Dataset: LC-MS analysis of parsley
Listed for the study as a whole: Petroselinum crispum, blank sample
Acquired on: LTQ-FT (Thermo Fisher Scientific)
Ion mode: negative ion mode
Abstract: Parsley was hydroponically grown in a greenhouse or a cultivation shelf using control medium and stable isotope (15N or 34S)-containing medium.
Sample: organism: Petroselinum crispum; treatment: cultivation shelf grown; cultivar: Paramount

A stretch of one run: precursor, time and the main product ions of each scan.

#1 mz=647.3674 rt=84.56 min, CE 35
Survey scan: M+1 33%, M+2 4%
**MAJOR** 504.428; 505.451; 564.202
**MINOR** 434.379; 454.462; 588.290; 602.504; 604.908; 631.221

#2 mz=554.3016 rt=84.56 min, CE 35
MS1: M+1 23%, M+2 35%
**MAJOR** 504.425
**MINOR** 298.956; 469.710; 473.353; 491.660; 505.097; 507.981; 508.599; 510.508; 526.525

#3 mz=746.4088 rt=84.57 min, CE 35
**MAJOR** 682.414
**MODERATE** 487.200; 509.622; 602.423; 610.688; 700.385; 701.223; 728.302; 729.703; 731.199

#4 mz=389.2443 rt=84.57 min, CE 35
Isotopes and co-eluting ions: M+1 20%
**MAJOR** 372.324
**MODERATE** 300.311; 326.213; 328.359; 346.358; 371.324; 373.381; 374.439
**MINOR** 302.118; 344.202

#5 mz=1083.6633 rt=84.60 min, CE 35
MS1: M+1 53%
**MAJOR** 756.297; 760.237; 947.456; 1012.730
**MODERATE** 379.308; 954.513; 1010.788; 1066.457

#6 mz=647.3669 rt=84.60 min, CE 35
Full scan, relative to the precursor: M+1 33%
**MAJOR** 504.387; 505.470; 564.355
**MINOR** 463.456; 548.669; 562.531; 602.124; 605.362; 610.411; 611.999

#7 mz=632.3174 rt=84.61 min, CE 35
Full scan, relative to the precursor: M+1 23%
**MAJOR** 501.470; 572.393
**MODERATE** 279.308; 310.965; 332.373; 352.277; 571.161; 577.620; 614.024; 615.616

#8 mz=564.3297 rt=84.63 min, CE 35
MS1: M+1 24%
**MAJOR** 504.389

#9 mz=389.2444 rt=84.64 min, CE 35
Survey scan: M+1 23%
**MAJOR** 300.276; 372.328
**MODERATE** 326.334; 346.196; 371.334; 373.407; 374.666
**MINOR** 275.341; 328.340; 344.392

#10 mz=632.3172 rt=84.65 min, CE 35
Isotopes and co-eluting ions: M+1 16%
**MAJOR** 272.243; 614.355
**MODERATE** 379.364; 452.507; 492.806; 521.159; 572.173; 586.313; 588.335; 603.365

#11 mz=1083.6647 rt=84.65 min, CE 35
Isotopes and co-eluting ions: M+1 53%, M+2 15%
**MAJOR** 830.270; 947.507; 1016.578
**MODERATE** 419.362; 483.068; 662.933; 918.258; 962.984; 1035.720
**MINOR** 1066.851

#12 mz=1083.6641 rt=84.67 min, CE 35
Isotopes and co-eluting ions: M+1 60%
**MAJOR** 1067.405
**MODERATE** 389.475; 564.348; 659.357; 769.378; 773.538; 922.845; 1030.377; 1053.231
**MINOR** 924.256

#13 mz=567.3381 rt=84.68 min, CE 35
**MAJOR** 507.562
**MINOR** 280.348; 504.278; 505.534; 516.963; 523.285; 549.351

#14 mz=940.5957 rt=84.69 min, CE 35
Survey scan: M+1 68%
**MAJOR** 463.928; 575.808; 592.029; 625.236; 627.291; 738.015; 766.428; 897.564; 926.027
**MODERATE** 904.198

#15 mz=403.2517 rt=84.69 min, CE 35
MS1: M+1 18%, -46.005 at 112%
**MAJOR** 339.358; 357.174; 385.447
**MODERATE** 374.735; 387.459
**MINOR** 245.140; 271.069; 325.102; 343.277; 386.203

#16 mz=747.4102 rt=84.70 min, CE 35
**MAJOR** 255.294; 281.329; 509.217
**MODERATE** 417.375; 419.333; 633.168; 643.444; 698.657; 703.538; 729.095

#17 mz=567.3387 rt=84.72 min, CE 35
**MAJOR** 507.501
**MODERATE** 506.452
**MINOR** 391.377; 399.268; 504.484; 505.429; 523.197; 531.523

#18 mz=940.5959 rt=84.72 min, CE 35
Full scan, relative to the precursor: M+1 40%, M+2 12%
**MAJOR** 895.904
**MODERATE** 776.835; 777.752; 804.541; 880.507; 897.256; 922.636
**MINOR** 802.147; 896.578; 919.060

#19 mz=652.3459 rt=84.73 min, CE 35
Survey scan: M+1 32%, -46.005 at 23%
**MAJOR** 391.925; 608.227; 634.627; 637.469
**MODERATE** 310.358; 371.172; 373.316; 445.682; 564.725; 589.989

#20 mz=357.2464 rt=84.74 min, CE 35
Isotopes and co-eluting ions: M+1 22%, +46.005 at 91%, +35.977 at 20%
**MAJOR** 339.356
**MINOR** 215.170; 229.253; 241.200; 257.257; 271.217; 313.244; 315.343; 323.385; 341.345

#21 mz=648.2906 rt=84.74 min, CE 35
**MAJOR** 504.355
**MODERATE** 505.459
**MINOR** 564.091

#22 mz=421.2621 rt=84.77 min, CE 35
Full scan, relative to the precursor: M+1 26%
**MAJOR** 339.339; 357.339; 375.062; 403.302
**MODERATE** 325.210; 406.185
**MINOR** 255.250; 257.145; 341.396; 377.399

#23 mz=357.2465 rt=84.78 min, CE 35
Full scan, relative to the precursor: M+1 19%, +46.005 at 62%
**MAJOR** 339.275
**MODERATE** 323.268
**MINOR** 229.174; 243.209; 283.267; 285.302; 299.366; 301.336; 313.251; 341.376

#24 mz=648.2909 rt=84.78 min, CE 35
**MAJOR** 504.349; 505.420
**MODERATE** 564.129
**MINOR** 568.739; 630.258

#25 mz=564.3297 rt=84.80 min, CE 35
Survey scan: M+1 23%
**MAJOR** 505.351
**MODERATE** 504.385

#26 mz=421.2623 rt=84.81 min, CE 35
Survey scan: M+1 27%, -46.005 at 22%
**MAJOR** 357.313
**MODERATE** 339.386; 375.328; 406.203
**MINOR** 185.108; 343.354; 359.709; 377.256; 384.931; 403.260

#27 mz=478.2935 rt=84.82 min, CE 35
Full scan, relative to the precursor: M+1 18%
**MAJOR** 281.276
**MINOR** 213.948

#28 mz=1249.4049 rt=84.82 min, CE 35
**MAJOR** 623.295; 1111.237
**MODERATE** 727.364; 755.186; 919.075; 937.672; 973.038; 989.519; 1128.664; 1129.403

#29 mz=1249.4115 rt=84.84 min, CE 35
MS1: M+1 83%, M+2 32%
**MAJOR** 937.448; 1111.494
**MODERATE** 623.223; 780.379; 799.113; 817.459; 919.130; 973.168; 1127.815
**MINOR** 1084.523

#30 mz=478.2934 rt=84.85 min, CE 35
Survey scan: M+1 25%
**MAJOR** 281.270

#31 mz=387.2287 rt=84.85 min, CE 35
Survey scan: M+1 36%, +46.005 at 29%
**MAJOR** 341.132
**MODERATE** 369.295; 371.411
**MINOR** 327.368; 372.417

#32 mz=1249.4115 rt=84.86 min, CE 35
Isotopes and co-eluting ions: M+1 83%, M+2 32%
**MAJOR** 1111.304
**MODERATE** 623.381; 781.227; 919.218
**MINOR** 661.302; 935.383; 937.431; 938.471; 973.428; 1112.567

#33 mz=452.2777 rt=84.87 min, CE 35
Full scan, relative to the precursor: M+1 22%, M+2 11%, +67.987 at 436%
**MAJOR** 407.423
**MINOR** 435.257

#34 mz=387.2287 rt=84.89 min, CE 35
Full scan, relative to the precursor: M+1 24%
**MAJOR** 341.130
**MODERATE** 369.257; 371.338
**MINOR** 295.296; 343.158; 357.373; 372.373

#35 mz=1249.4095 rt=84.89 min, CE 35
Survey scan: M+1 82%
**MAJOR** 781.391; 1111.361
**MODERATE** 623.367; 919.224; 936.249; 937.157; 1112.376
**MINOR** 817.092; 920.404; 1110.749

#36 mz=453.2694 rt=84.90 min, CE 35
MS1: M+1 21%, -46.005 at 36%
**MAJOR** 407.432
**MODERATE** 255.252
**MINOR** 435.150

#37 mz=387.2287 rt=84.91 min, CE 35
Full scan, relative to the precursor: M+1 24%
**MAJOR** 371.327
**MODERATE** 342.261
**MINOR** 302.906; 344.415; 355.047; 369.196; 372.389; 373.323

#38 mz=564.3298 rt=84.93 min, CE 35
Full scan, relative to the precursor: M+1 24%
**MAJOR** 506.407
**MODERATE** 505.669
**MINOR** 504.461

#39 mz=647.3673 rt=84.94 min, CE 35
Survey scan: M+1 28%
**MAJOR** 504.457
**MINOR** 629.219

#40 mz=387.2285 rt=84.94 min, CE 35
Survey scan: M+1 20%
**MAJOR** 371.310
**MODERATE** 342.143
**MINOR** 119.105; 134.976; 175.067; 302.995; 369.422; 370.402; 372.323; 373.458

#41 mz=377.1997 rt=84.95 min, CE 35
**MAJOR** 341.146; 359.411
**MINOR** 215.042; 248.308; 283.183; 293.105; 300.161; 317.160; 333.294; 345.058

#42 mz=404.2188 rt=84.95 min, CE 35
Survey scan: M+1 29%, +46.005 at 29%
**MAJOR** 314.274; 340.282; 360.670
**MODERATE** 153.944; 358.162; 385.401; 388.342
**MINOR** 316.097; 331.842; 387.350

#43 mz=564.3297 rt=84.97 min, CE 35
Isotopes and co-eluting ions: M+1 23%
**MAJOR** 506.371
**MODERATE** 505.425
**MINOR** 504.409

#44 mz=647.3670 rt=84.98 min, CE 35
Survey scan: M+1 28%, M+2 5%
**MAJOR** 504.353
**MINOR** 279.314; 563.488; 629.097

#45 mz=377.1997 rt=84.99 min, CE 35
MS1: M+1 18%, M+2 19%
**MAJOR** 341.254
**MODERATE** 358.270; 359.176
**MINOR** 215.163; 277.120; 293.079; 308.872; 333.264; 335.339; 349.354

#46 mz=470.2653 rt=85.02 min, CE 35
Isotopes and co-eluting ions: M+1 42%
**MAJOR** 426.437; 434.173; 451.512; 452.399
**MODERATE** 427.151
**MINOR** 341.221; 382.659; 383.452; 407.929; 455.556

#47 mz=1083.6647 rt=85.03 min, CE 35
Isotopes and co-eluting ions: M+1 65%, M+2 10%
**MAJOR** 953.825; 1012.166
**MODERATE** 563.352; 751.128; 754.771; 854.165; 1005.467; 1015.360; 1039.710

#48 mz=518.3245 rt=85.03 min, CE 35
**MAJOR** 279.333
**MINOR** 501.493

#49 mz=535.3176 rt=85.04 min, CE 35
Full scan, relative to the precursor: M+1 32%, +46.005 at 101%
**MAJOR** 491.371
**MINOR** 279.201; 286.965; 389.412; 427.043; 489.534; 498.358; 499.388; 517.260; 518.526

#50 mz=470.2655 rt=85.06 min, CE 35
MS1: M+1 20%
**MAJOR** 426.275
**MODERATE** 341.045; 424.499; 427.190; 434.433; 452.393; 455.230
**MINOR** 203.067; 396.390; 432.441

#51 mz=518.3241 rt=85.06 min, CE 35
**MAJOR** 279.349
**MINOR** 238.112; 256.166; 503.518

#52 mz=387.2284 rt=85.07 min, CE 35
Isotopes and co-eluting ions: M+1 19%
**MAJOR** 371.296
**MINOR** 159.055; 199.166; 289.865; 343.194; 345.175; 372.358; 373.319

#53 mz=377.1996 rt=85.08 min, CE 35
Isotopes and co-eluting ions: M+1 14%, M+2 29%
**MAJOR** 361.255
**MODERATE** 216.874; 324.968; 341.288; 343.292; 359.099
**MINOR** 241.174; 285.251; 363.890; 371.259

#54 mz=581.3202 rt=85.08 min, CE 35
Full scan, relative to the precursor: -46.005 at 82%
**MAJOR** 504.292
**MODERATE** 563.198
**MINOR** 331.292; 383.063; 478.905; 491.426; 535.424; 536.808; 537.575; 564.701

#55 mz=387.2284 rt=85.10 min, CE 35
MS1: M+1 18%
**MAJOR** 371.326
**MODERATE** 373.424
**MINOR** 159.111; 281.836; 290.316; 343.029; 345.242; 353.230; 372.375

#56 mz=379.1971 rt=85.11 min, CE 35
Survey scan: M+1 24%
**MAJOR** 361.292
**MODERATE** 167.133; 341.161; 359.020
**MINOR** 143.181; 201.106; 263.273; 293.267; 321.327; 333.110

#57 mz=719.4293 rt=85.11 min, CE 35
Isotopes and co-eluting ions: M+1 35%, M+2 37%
**MAJOR** 672.975; 675.022; 701.470
**MODERATE** 402.418; 459.116; 523.456; 650.969; 658.288; 667.757; 683.358

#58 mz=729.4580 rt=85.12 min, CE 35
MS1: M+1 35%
**MAJOR** 683.469
**MODERATE** 347.079; 455.112; 503.504; 589.236; 685.071; 711.282
**MINOR** 476.252; 506.449; 519.169

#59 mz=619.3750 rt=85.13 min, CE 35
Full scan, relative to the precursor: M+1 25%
**MAJOR** 477.757; 486.160; 539.359; 551.467; 569.289; 573.101; 574.900; 575.674
**MODERATE** 279.964; 574.002

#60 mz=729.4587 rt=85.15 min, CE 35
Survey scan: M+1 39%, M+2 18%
**MAJOR** 277.235; 341.712; 455.924; 553.843; 569.103; 575.465; 599.370; 649.677; 655.381; 682.660

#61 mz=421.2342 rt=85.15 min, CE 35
**MAJOR** 375.282
**MINOR** 339.279; 403.294

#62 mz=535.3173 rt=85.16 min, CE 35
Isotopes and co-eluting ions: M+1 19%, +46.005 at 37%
**MAJOR** 491.375
**MINOR** 279.016; 389.473; 467.422; 489.459; 497.355; 498.520; 517.406; 518.221

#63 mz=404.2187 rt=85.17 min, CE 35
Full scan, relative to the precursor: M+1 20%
**MAJOR** 359.235; 387.199
**MODERATE** 341.394
**MINOR** 155.047; 287.163; 315.280; 325.311; 343.342; 369.427; 388.067

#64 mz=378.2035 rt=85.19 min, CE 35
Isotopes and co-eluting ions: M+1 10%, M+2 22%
**MAJOR** 342.295; 360.405
**MODERATE** 239.123; 253.082; 257.162; 332.151; 334.139; 351.034; 361.034
**MINOR** 347.922

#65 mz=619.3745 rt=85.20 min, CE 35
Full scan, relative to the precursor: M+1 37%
**MAJOR** 476.102; 527.470; 601.368
**MODERATE** 379.357; 445.493; 503.357; 535.489; 573.189; 575.331; 583.330

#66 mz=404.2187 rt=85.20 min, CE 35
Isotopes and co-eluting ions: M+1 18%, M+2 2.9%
**MAJOR** 387.320
**MODERATE** 341.323; 359.200; 361.429; 389.446
**MINOR** 341.966; 362.368; 364.257; 373.124; 386.311

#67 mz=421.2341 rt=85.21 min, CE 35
**MAJOR** 375.320
**MINOR** 325.246; 339.239; 357.374; 377.134; 403.253

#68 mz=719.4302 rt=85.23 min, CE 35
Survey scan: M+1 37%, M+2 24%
**MAJOR** 338.059; 483.520; 631.618; 683.200; 701.404
**MODERATE** 505.172; 625.234; 659.599; 691.493; 696.865

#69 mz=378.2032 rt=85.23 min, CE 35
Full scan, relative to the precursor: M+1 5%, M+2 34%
**MAJOR** 332.318; 334.086; 342.350; 360.446
**MODERATE** 216.226; 238.067; 293.146; 304.069; 309.993; 350.284

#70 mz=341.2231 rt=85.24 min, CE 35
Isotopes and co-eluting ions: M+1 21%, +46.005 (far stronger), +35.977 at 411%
**MAJOR** 324.292
**MODERATE** 282.270; 323.385
**MINOR** 158.069; 179.084; 296.265; 297.299; 313.267

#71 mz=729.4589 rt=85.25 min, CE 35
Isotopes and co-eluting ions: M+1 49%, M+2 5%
**MAJOR** 457.374
**MODERATE** 252.730; 422.433; 597.023; 686.156; 712.414
**MINOR** 412.224; 643.149; 684.410; 702.374

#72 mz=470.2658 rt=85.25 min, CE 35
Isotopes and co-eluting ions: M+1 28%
**MAJOR** 425.038; 427.335
**MODERATE** 386.875; 395.161; 409.406; 435.184; 443.428; 452.413; 453.326
**MINOR** 355.389

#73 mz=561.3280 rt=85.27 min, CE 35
**MAJOR** 279.319; 515.125
**MINOR** 253.034; 355.212; 446.187; 454.824; 517.271; 518.155; 538.547; 543.626

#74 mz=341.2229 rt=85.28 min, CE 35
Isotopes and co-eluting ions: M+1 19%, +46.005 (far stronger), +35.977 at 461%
**MAJOR** 324.232
**MODERATE** 282.239; 323.249
**MINOR** 143.111; 158.109; 160.911; 179.053; 296.284; 325.343

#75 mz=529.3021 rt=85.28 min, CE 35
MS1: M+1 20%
**MAJOR** 279.253
**MODERATE** 249.147; 267.049; 511.416
**MINOR** 230.825; 379.413; 438.807; 482.981; 485.247; 497.480

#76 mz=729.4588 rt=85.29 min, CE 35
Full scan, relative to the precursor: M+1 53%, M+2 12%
**MAJOR** 272.308; 456.460; 618.497; 652.482; 700.114; 712.377
**MODERATE** 305.903; 457.491; 634.355; 686.381

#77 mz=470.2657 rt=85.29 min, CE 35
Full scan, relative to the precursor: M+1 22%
**MAJOR** 427.396
**MODERATE** 353.357; 395.193; 409.351; 425.092; 426.384; 443.268; 444.010; 453.113
**MINOR** 387.254

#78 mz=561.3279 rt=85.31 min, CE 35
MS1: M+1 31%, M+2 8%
**MAJOR** 515.162
**MINOR** 234.986; 247.194; 253.175; 356.242; 455.134; 475.186; 517.892; 527.351; 543.546

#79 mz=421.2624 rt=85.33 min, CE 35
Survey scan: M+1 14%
**MAJOR** 375.241
**MODERATE** 357.399
**MINOR** 325.294; 339.406; 403.256

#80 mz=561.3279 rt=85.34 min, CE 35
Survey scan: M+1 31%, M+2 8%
**MAJOR** 269.076; 516.148
**MODERATE** 279.202; 280.352; 431.185
**MINOR** 253.167; 254.192; 443.368; 524.346; 544.263

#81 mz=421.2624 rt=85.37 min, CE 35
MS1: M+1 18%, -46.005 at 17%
**MAJOR** 375.312
**MODERATE** 357.292
**MINOR** 325.289; 339.373; 374.159; 377.317; 403.305

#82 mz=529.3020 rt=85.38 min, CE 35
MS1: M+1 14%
**MAJOR** 279.269
**MODERATE** 249.217; 267.089; 511.290
**MINOR** 279.870; 282.146; 341.378; 343.279; 485.109; 485.953

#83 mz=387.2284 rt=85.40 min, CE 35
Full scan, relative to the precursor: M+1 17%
**MAJOR** 341.297
**MODERATE** 371.329
**MINOR** 313.229; 369.387; 372.244

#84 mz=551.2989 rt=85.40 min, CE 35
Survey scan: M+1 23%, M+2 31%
**MAJOR** 533.335
**MODERATE** 267.184; 383.800; 397.405; 443.181; 481.331; 504.982; 507.313; 515.107; 519.079

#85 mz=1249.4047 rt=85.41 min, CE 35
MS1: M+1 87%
**MAJOR** 1111.392; 1128.332
**MODERATE** 551.349; 787.420; 800.356; 937.273; 940.531; 973.291; 1031.245; 1083.857

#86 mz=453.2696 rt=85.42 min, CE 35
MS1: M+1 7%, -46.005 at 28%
**MAJOR** 407.438
**MINOR** 435.129

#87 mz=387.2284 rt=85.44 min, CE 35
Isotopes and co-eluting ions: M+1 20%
**MAJOR** 341.243
**MODERATE** 371.413
**MINOR** 222.201; 299.135; 313.258; 340.119; 343.313; 368.234; 369.403

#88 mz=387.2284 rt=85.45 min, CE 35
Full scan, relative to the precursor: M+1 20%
**MAJOR** 342.232; 371.255
**MINOR** 274.253; 316.249; 324.253; 341.228; 344.383; 369.205; 370.149; 373.454

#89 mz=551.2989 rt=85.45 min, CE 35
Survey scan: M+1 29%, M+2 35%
**MAJOR** 234.925; 239.926; 489.107; 505.157; 532.966; 533.728
**MODERATE** 298.797; 443.195; 454.895; 507.297

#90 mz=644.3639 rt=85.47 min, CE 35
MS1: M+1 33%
**MAJOR** 612.403; 626.153
**MODERATE** 326.309; 562.376; 583.737; 596.600; 608.019; 624.063; 627.021; 629.567

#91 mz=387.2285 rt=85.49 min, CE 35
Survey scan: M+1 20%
**MAJOR** 371.377
**MODERATE** 342.275; 369.405; 370.394
**MINOR** 235.109; 296.343; 313.963; 352.235; 373.385

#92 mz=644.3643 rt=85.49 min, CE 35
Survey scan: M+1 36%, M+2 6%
**MAJOR** 600.398; 608.490; 626.162
**MODERATE** 279.135; 310.051; 354.147; 464.176; 547.338; 560.242; 598.389

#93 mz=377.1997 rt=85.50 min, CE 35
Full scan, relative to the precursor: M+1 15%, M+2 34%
**MAJOR** 341.239
**MODERATE** 215.011; 293.170; 335.166; 358.662; 359.360; 360.082
**MINOR** 285.024; 285.731; 333.145

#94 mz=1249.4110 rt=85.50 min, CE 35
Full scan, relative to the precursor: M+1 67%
**MAJOR** 936.689; 1111.212; 1129.350
**MODERATE** 787.300; 815.210; 937.497; 973.252; 1085.036; 1096.466; 1107.563

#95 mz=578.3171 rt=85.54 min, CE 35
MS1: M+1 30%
**MAJOR** 247.184; 347.960; 531.998; 546.357
**MODERATE** 393.217; 512.101; 516.604; 539.833; 544.181; 569.531

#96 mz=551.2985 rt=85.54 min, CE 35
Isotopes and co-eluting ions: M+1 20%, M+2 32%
**MAJOR** 206.061; 221.903; 457.441; 473.450; 477.295; 493.185; 512.259
**MODERATE** 507.182; 529.324; 534.770

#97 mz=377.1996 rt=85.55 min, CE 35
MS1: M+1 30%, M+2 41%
**MAJOR** 341.198; 359.339
**MODERATE** 293.079; 333.375
**MINOR** 169.217; 305.145; 313.094; 317.674; 331.082; 358.413

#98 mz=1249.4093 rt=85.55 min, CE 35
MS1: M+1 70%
**MAJOR** 973.247; 1111.356
**MODERATE** 937.184; 1129.183
**MINOR** 625.151; 787.155; 938.417; 1093.491; 1112.336; 1130.219

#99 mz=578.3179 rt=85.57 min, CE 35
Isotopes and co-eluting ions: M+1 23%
**MAJOR** 363.248; 432.184; 493.210; 494.362; 533.362; 542.173; 550.414; 560.266; 561.516
**MODERATE** 286.822

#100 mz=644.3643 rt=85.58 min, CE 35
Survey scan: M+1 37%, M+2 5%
**MAJOR** 581.091; 609.158
**MODERATE** 556.724; 599.575; 610.135; 613.256; 617.218; 627.550
**MINOR** 217.953; 461.528

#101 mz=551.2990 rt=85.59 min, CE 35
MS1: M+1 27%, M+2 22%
**MAJOR** 221.758; 456.288
**MODERATE** 308.251; 369.281; 492.443; 507.112; 508.370; 516.381; 534.464
**MINOR** 490.513

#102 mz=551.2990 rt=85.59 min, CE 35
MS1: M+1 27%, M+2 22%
**MAJOR** 221.888; 509.138; 535.465
**MODERATE** 308.258; 321.323; 408.149; 493.158; 507.196; 524.410
**MINOR** 358.033

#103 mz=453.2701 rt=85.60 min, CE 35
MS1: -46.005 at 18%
**MAJOR** 407.417
**MINOR** 435.095

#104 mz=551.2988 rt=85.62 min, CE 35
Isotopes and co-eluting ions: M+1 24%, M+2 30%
**MAJOR** 221.858; 456.334; 507.363; 508.281
**MODERATE** 187.079; 427.272; 492.299; 506.407; 513.922; 535.298

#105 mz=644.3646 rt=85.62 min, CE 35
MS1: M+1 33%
**MAJOR** 581.055; 598.933
**MODERATE** 343.250; 385.721; 487.310; 578.763; 592.007; 601.506; 609.469; 613.093

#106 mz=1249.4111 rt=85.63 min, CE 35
**MAJOR** 1111.282; 1129.284
**MODERATE** 503.312; 625.290; 815.204; 816.968; 937.271; 938.264; 973.392; 1130.344

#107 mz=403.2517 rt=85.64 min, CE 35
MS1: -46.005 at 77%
**MAJOR** 357.143; 385.189
**MODERATE** 339.326; 359.269; 387.475
**MINOR** 148.980; 315.381; 343.082; 375.427; 394.228

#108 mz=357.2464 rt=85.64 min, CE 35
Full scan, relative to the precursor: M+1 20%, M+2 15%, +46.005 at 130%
**MAJOR** 339.351
**MODERATE** 323.248
**MINOR** 215.102; 227.120; 229.097; 285.219; 297.359; 299.086; 312.797; 341.316

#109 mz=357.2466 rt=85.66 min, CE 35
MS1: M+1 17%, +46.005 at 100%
**MAJOR** 339.329
**MINOR** 215.094; 243.243; 271.269; 285.261; 299.246; 313.105; 315.234; 323.357; 341.365

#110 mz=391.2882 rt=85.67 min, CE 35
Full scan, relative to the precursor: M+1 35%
**MAJOR** 345.229
**MODERATE** 373.317
**MINOR** 299.345; 303.115; 327.333; 337.223; 340.899; 346.054; 347.304; 375.443

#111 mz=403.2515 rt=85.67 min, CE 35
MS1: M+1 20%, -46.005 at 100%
**MAJOR** 339.314; 357.095
**MODERATE** 359.383; 384.881; 387.347
**MINOR** 261.247; 375.215; 388.094; 397.327; 399.117

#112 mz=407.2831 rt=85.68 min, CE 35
**MAJOR** 389.319
**MINOR** 343.248

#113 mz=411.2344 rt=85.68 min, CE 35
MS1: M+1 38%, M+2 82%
**MAJOR** 339.344; 367.329
**MODERATE** 281.169; 343.357; 357.288; 365.106; 368.350; 375.333; 391.298; 395.364

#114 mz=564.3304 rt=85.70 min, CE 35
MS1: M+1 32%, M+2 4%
**MAJOR** 504.397
**MINOR** 269.199; 270.193; 517.925; 546.456

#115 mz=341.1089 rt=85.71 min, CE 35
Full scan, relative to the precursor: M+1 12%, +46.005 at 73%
**MAJOR** 323.204
**MODERATE** 179.044; 297.237; 322.308; 324.376
**MINOR** 113.004; 142.949; 282.231; 295.255; 313.290

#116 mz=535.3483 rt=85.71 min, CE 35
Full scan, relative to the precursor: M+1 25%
**MAJOR** 491.421
**MODERATE** 174.968; 287.117; 391.322; 397.478; 488.875; 499.250; 517.893
**MINOR** 389.365; 489.547

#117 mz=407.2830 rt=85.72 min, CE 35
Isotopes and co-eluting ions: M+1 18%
**MAJOR** 389.342
**MINOR** 343.396

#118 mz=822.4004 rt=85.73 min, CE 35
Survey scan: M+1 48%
**MAJOR** 744.500; 778.435
**MODERATE** 726.676; 760.224; 786.603; 804.595
**MINOR** 492.190; 497.201; 776.509; 803.575
